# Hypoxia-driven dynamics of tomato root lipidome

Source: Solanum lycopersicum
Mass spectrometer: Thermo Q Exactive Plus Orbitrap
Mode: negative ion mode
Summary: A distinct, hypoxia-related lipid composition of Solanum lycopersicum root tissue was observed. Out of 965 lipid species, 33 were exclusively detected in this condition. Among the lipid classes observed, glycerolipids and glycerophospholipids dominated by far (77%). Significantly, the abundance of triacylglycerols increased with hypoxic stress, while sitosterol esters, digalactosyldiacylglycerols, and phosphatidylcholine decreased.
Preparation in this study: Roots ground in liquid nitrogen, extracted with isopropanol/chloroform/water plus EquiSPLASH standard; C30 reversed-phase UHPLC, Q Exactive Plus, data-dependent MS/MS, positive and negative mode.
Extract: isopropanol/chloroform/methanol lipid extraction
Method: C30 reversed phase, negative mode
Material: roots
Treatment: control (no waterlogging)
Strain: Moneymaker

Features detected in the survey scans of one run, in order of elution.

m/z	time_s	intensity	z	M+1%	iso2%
859.534	717	2.4e5	1	54	16
112.987	717	7.9e4	-	-	-
146.922	720	1.4e5	-	-	-
134.893	722	1.6e5	-	-	-
951.234	723	4.8e5	1	90	83
313.078	724	9.5e4	1	17	15
239.059	724	6.5e4	-	-	-
134.893	727	3.1e5	-	-	-
136.890	728	1.0e5	-	-	-
838.434	730	8.1e4	-	-	-
561.523	730	8.0e4	1	36	-
831.530	733	8.4e4	1	63	14
707.487	733	1.2e5	1	37	9
845.428	735	1.5e5	1	51	19
113.987	736	2.4e5	-	-	-
598.506	736	1.8e5	1	37	8
113.023	737	1.1e5	-	-	-
116.919	738	3.6e5	-	-	-
742.502	738	1.8e5	1	48	13
666.493	738	1.3e5	1	35	8
113.987	738	2.9e5	-	-	-
117.935	738	2.3e5	-	-	-
595.422	738	7.6e4	1	33	-
112.980	740	9.8e4	-	-	-
405.337	740	8.6e4	1	30	-
753.542	740	5.3e5	1	45	12
146.922	741	1.3e5	-	-	-
117.918	742	1.0e5	-	-	-
664.477	742	2.0e5	1	44	-
596.490	742	1.5e5	1	36	-
710.467	742	1.3e5	1	53	-
756.519	743	8.7e4	1	36	12
112.980	743	1.1e5	-	-	-
113.988	744	3.3e5	-	-	-
103.039	745	1.0e5	-	-	-
835.559	745	6.5e4	1	56	-
113.023	748	1.3e5	-	-	-
103.039	748	8.8e4	-	-	-
113.988	748	3.9e5	-	-	-
707.487	749	1.1e5	1	45	-
138.018	749	1.1e5	-	-	-
756.563	749	9.6e4	1	53	13
973.610	750	2.3e5	1	55	19
117.918	750	1.2e5	-	-	-
859.534	750	2.2e5	1	57	16
113.988	752	4.4e5	-	-	-
231.931	753	2.0e5	-	-	-
117.918	753	2.0e5	-	-	-
103.039	753	1.1e5	-	-	-
112.980	753	1.5e5	-	-	-
776.545	753	1.3e5	1	57	-
158.990	753	1.1e5	-	-	-
113.021	753	8.1e4	-	-	-
224.880	753	6.8e4	-	-	-
303.898	754	8.6e4	-	-	-
117.935	754	4.5e5	-	-	-
173.925	754	1.4e5	-	-	-
798.529	755	1.2e5	1	44	-
226.978	755	3.7e5	1	6	-
142.928	755	3.0e5	-	-	-
118.923	755	2.8e5	-	-	-
145.930	755	2.4e5	-	-	-
100.924	755	1.9e5	-	-	-
114.933	755	1.8e5	-	-	-
257.908	755	7.3e4	-	-	-
683.466	756	1.4e5	-	-	-
190.920	756	8.1e4	-	-	-
220.877	757	1.0e5	-	-	-
131.914	757	1.7e5	-	-	-
786.574	757	9.1e4	1	49	14
131.034	757	8.9e4	-	-	-
112.987	758	1.3e5	-	-	-
112.989	758	6.6e4	-	-	-
258.901	758	2.2e5	-	-	-
764.523	758	1.0e5	1	52	-
117.935	759	4.4e5	-	-	-
117.927	759	3.9e5	-	-	-
133.922	759	2.6e5	-	-	-
101.940	759	8.8e4	-	-	-
146.927	759	6.5e4	-	-	-
101.932	759	1.8e5	1	8	-
160.917	759	7.8e4	-	-	-
118.935	759	6.3e4	-	-	-
117.935	760	4.6e5	-	-	-
112.945	760	1.4e5	-	-	-
114.988	760	1.1e5	-	-	-
772.514	761	4.8e5	1	46	14
113.023	761	1.7e5	-	-	-
112.980	761	1.5e5	-	-	-
739.541	761	1.2e5	-	-	-
118.925	761	1.1e5	-	-	-
113.925	761	3.1e5	-	-	-
200.858	761	8.9e4	-	-	-
216.879	761	8.2e4	-	-	-
113.988	762	4.8e5	-	-	-
156.980	762	3.4e5	-	-	-
784.514	762	1.9e5	1	46	-
134.893	762	1.7e5	-	-	-
112.980	762	1.3e5	-	-	-
130.928	762	1.0e5	-	-	-
221.878	762	6.3e4	-	-	-
752.524	762	3.6e5	-	-	-
145.049	762	1.6e5	-	-	-
112.946	762	1.5e5	-	-	-
793.514	763	1.4e5	1	53	17
113.024	763	1.2e5	-	-	-
753.526	764	1.8e5	-	-	-
146.922	764	1.3e5	1	13	-
112.944	764	1.2e5	-	-	-
113.023	764	1.5e5	-	-	-
112.981	764	1.1e5	-	-	-
113.988	765	4.4e5	-	-	-
248.960	765	1.4e5	-	-	-
146.922	768	1.6e5	-	-	-
116.919	770	2.2e5	-	-	-
100.932	771	3.9e5	-	-	-
113.987	771	2.3e5	-	-	-
112.944	771	6.4e4	-	-	-
112.981	771	6.3e4	-	-	-
112.945	774	6.8e4	-	-	-
764.546	774	1.4e5	-	-	-
113.024	775	6.5e4	-	-	-
113.023	781	8.2e4	-	-	-
891.545	783	8.4e4	1	47	15
100.932	784	3.0e5	-	-	-
962.614	784	2.9e5	1	41	11
688.492	784	1.5e5	-	-	-
961.611	785	5.7e5	-	-	-
116.919	785	2.3e5	-	-	-
831.586	790	7.8e4	-	-	-
790.561	791	1.7e5	1	50	13
100.932	792	4.7e5	-	-	-
835.535	793	4.3e5	1	51	18
529.531	793	8.2e4	1	54	-
574.532	794	5.4e5	-	-	-
642.520	794	1.5e5	-	-	-
592.529	794	1.5e5	1	41	-
397.369	794	1.0e5	-	-	-
565.510	794	8.8e4	1	37	30
116.919	795	3.4e5	-	-	-
717.472	795	2.0e5	1	42	-
117.935	795	2.0e5	-	-	-
987.626	795	1.7e5	1	60	21
113.023	795	1.5e5	-	-	-
138.018	795	1.1e5	-	-	-
112.980	795	9.9e4	-	-	-
600.521	795	7.0e4	1	34	-
113.988	796	4.0e5	-	-	-
112.989	796	1.2e5	-	-	-
142.928	796	1.3e5	-	-	-
226.978	796	1.1e5	-	-	-
117.918	796	1.1e5	-	-	-
797.605	797	5.0e5	1	44	-
117.935	797	2.2e5	-	-	-
112.945	797	1.2e5	-	-	-
112.988	797	1.0e5	-	-	-
131.914	797	8.8e4	-	-	-
158.990	797	7.4e4	-	-	-
786.573	797	7.0e4	1	49	-
812.545	798	7.6e4	1	44	-
116.919	798	3.5e5	-	-	-
146.922	798	1.3e5	-	-	-
100.924	798	1.0e5	-	-	-
112.946	799	8.5e4	-	-	-
113.024	799	8.2e4	-	-	-
580.495	799	7.7e4	1	41	-
146.922	800	1.2e5	-	-	-
134.893	802	1.1e5	-	-	-
103.039	802	1.0e5	-	-	-
116.919	804	3.3e5	-	-	-
134.893	804	1.2e5	-	-	-
807.530	804	8.0e4	1	52	17
863.438	806	7.3e4	-	-	-
146.923	807	1.2e5	-	-	-
112.980	807	6.8e4	-	-	-
113.023	808	1.2e5	-	-	-
854.593	809	8.8e4	-	-	-
112.980	810	6.8e4	-	-	-
142.928	810	1.1e5	-	-	-
116.919	812	2.7e5	-	-	-
814.434	812	1.1e5	1	49	17
781.573	812	7.5e4	1	47	-
165.040	815	8.9e4	-	-	-
146.922	817	1.5e5	-	-	-
116.919	818	2.7e5	-	-	-
113.988	819	3.2e5	-	-	-
112.980	819	9.9e4	-	-	-
100.932	820	4.4e5	-	-	-
747.519	821	3.3e5	1	49	12
138.018	821	9.6e4	-	-	-
742.531	821	1.6e5	-	-	-
112.945	821	9.7e4	-	-	-
113.023	823	1.1e5	-	-	-
773.534	824	1.4e5	1	44	-
112.981	826	8.6e4	-	-	-
861.550	826	3.4e5	1	50	15
112.945	826	9.5e4	-	-	-
828.576	826	4.0e5	1	55	-
975.626	826	2.2e5	1	66	-
113.022	826	7.2e4	-	-	-
